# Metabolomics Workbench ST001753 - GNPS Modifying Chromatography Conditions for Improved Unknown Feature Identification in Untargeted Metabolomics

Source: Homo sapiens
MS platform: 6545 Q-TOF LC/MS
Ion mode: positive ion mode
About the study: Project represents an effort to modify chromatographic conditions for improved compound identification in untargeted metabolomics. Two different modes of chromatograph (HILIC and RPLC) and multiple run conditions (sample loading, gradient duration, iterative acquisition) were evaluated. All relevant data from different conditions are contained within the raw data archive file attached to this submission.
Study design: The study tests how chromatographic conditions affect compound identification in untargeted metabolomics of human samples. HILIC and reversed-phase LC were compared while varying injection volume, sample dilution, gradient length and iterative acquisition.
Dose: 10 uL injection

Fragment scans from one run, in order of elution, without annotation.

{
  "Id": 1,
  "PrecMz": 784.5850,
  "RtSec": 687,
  "mz_values": [122.057, 122.924, 184.076, 206.881, 280.817, 290.848, 364.781, 374.806, 448.741, 448.833, 524.672, 532.607, 532.705, 533.293, 534.297, 546.725, 700.353, 708.387],
  "intensity_values": [17, 9, 14, 9, 72, 47, 13, 6, 100, 7, 9, 6, 42, 5, 6, 6, 5, 4]
}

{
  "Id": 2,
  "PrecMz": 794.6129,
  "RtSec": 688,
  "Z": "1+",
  "mz_values": [206.889, 290.848, 374.811, 440.711, 458.769, 542.724, 711.088],
  "intensity_values": [7, 100, 22, 5, 64, 21, 6]
}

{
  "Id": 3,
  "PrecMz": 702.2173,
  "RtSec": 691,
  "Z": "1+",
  "mz_values": [86.097, 104.107, 122.925, 162.958, 184.073, 185.075, 280.818, 282.815, 290.850, 292.845, 448.739, 450.741, 475.223, 476.229, 534.295, 535.296],
  "intensity_values": [4, 14, 8, 3, 9, 5, 11, 17, 9, 8, 7, 11, 11, 7, 100, 15]
}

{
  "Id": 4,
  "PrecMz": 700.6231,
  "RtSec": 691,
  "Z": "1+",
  "mz_values": [104.102, 184.074, 206.888, 280.819, 281.820, 290.847, 291.263, 364.777, 364.827, 448.736, 532.701, 534.295, 616.260],
  "intensity_values": [10, 75, 15, 100, 6, 69, 5, 56, 4, 37, 4, 5, 5]
}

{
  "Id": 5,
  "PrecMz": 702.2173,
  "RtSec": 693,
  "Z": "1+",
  "mz_values": [104.106, 184.073, 280.817, 282.815, 290.848, 450.738, 475.224, 476.231, 534.296, 535.297],
  "intensity_values": [4, 23, 9, 11, 9, 5, 11, 3, 100, 16]
}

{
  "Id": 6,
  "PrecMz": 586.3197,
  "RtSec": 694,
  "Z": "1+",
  "mz_values": [86.095, 104.107, 105.110, 286.120, 344.719, 345.122, 527.242, 528.247, 586.322],
  "intensity_values": [12, 100, 13, 4, 6, 8, 48, 8, 71]
}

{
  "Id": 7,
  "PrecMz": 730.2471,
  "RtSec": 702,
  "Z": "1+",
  "mz_values": [86.095, 104.107, 184.072, 496.591, 503.251, 560.315, 562.326, 563.328],
  "intensity_values": [4, 20, 32, 3, 12, 4, 100, 26]
}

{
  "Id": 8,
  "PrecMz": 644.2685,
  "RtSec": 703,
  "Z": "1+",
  "mz_values": [86.096, 104.107, 501.238, 558.294, 560.311, 561.311],
  "intensity_values": [4, 48, 17, 10, 100, 12]
}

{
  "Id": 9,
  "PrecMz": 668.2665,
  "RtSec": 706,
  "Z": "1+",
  "mz_values": [94.929, 104.106, 106.111, 114.890, 136.063, 525.236, 582.295, 584.306, 585.313],
  "intensity_values": [3, 85, 4, 4, 9, 11, 19, 100, 26]
}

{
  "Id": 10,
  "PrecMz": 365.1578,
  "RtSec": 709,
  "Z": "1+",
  "mz_values": [112.896, 122.925, 164.076, 196.864, 321.921, 365.155],
  "intensity_values": [96, 30, 14, 3, 3, 100]
}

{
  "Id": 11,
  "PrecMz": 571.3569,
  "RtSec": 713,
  "mz_values": [86.095, 87.100, 104.107, 105.109, 147.118, 184.072, 185.071, 186.077, 186.850, 264.755, 403.000, 553.350, 571.357],
  "intensity_values": [15, 11, 100, 4, 5, 80, 7, 14, 3, 5, 5, 23, 98]
}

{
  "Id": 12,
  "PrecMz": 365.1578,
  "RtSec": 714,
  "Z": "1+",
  "mz_values": [112.893, 122.923, 174.148, 365.155],
  "intensity_values": [45, 16, 3, 100]
}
